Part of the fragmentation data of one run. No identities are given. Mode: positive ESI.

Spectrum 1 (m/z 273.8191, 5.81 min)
{"ions": {"77.9009": 45,"82.8775": 61,"98.9510": 60,"128.8958": 67,"161.1207": 52,"194.9751": 89,"195.0876": 602,"195.1227": 1000,"195.2131": 58,"199.9082": 61,"202.1403": 127,"205.8975": 97,"205.9835": 447,"206.0695": 88,"227.7482": 61,"231.0177": 58,"253.0168": 101,"267.9376": 57,"273.8194": 596}}

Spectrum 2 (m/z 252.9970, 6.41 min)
{"ions": {"71.0488": 43,"97.9167": 40,"98.9841": 1000,"118.9154": 43,"149.9994": 40,"158.2052": 41,"161.9293": 51,"172.9437": 54,"174.9920": 799,"176.9890": 759,"187.1026": 43,"194.9745": 56,"195.0876": 383,"195.1227": 284,"195.1370": 61,"202.1396": 59,"205.8998": 56,"205.9855": 354,"206.0720": 51,"207.9180": 46,"231.0837": 41,"231.1347": 41}}

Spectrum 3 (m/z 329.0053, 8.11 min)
{"ions": {"98.9841": 144,"174.9920": 302,"176.9890": 152,"195.0876": 107,"195.1226": 61,"195.1373": 24,"205.9866": 82,"206.0728": 20,"250.9998": 529,"252.0032": 74,"252.9968": 1000,"273.8188": 110}}

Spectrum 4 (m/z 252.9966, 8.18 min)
{"ions": {"56.0815": 40,"79.8761": 40,"92.8755": 42,"98.9842": 1000,"110.1394": 37,"127.9319": 48,"136.0417": 39,"152.9488": 44,"163.9795": 40,"174.9921": 708,"176.9892": 717,"195.0876": 347,"195.1018": 95,"195.1227": 226,"195.1376": 89,"199.9431": 51,"202.1410": 96,"205.8975": 67,"205.9830": 350}}

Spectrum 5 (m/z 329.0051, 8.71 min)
{"ions": {"98.9842": 134,"174.9923": 334,"176.9893": 153,"195.0876": 101,"195.1230": 65,"205.9825": 90,"251.0003": 552,"252.0037": 86,"252.9973": 1000,"253.0252": 24,"273.8194": 102}}

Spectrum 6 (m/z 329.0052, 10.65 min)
{"ions": {"98.9842": 123,"174.9919": 351,"176.9890": 152,"195.0876": 95,"195.1226": 50,"202.1458": 21,"205.8979": 22,"205.9846": 87,"250.9998": 579,"252.0026": 82,"252.9967": 1000,"273.8190": 106}}

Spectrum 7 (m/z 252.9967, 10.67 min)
{"ions": {"58.0837": 45,"73.9286": 44,"98.9842": 1000,"112.9126": 44,"114.9774": 42,"139.8321": 44,"161.9369": 69,"174.9921": 639,"176.9890": 665,"178.9470": 42,"195.0876": 314,"195.1011": 59,"195.1226": 171,"195.1377": 93,"199.9232": 69,"202.1466": 78,"205.8998": 53,"205.9857": 364,"206.0726": 56,"237.2258": 50,"243.2635": 41,"244.9467": 46}}

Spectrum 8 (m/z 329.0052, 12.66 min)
{"ions": {"98.9843": 132,"174.9923": 330,"176.9893": 136,"195.0876": 105,"195.1229": 38,"195.1379": 48,"205.9887": 96,"251.0002": 518,"252.0034": 87,"252.9971": 1000,"272.0942": 26,"272.1623": 22,"272.2906": 29,"273.8198": 26,"283.1532": 23,"284.0798": 26,"311.1848": 21}}

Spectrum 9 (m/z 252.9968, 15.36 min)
{"ions": {"56.0407": 45,"70.8938": 43,"71.0155": 42,"79.9782": 45,"93.8682": 57,"98.9843": 1000,"111.8421": 47,"116.9951": 78,"162.9701": 42,"170.7864": 54,"174.9921": 710,"176.9893": 692,"195.0876": 329,"195.1021": 84,"195.1225": 110,"195.1378": 161,"202.1452": 130,"205.8954": 72,"205.9812": 416,"206.0673": 85,"209.8311": 53,"231.0963": 56}}

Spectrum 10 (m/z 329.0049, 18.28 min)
{"ions": {"98.9840": 145,"174.9916": 321,"176.9887": 172,"195.0873": 20,"205.9819": 32,"250.9994": 561,"252.0026": 89,"252.9963": 1000,"273.8185": 33}}

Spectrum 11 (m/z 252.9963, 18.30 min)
{"ions": {"83.0492": 33,"98.9839": 1000,"161.9370": 21,"174.9916": 663,"175.9952": 70,"176.9886": 688,"199.9227": 22,"202.1408": 31,"205.9808": 119}}

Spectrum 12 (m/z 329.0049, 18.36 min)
{"ions": {"98.9840": 132,"174.9916": 341,"176.9887": 158,"205.9808": 41,"250.9994": 533,"252.0026": 89,"252.9963": 1000,"273.8186": 47}}

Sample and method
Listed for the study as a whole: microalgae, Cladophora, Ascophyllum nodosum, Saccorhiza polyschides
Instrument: LTQ Orbitrap
Extract: ethyl acetate
Strain: CCAP 931-7
Material: microalgal culture extract
Project: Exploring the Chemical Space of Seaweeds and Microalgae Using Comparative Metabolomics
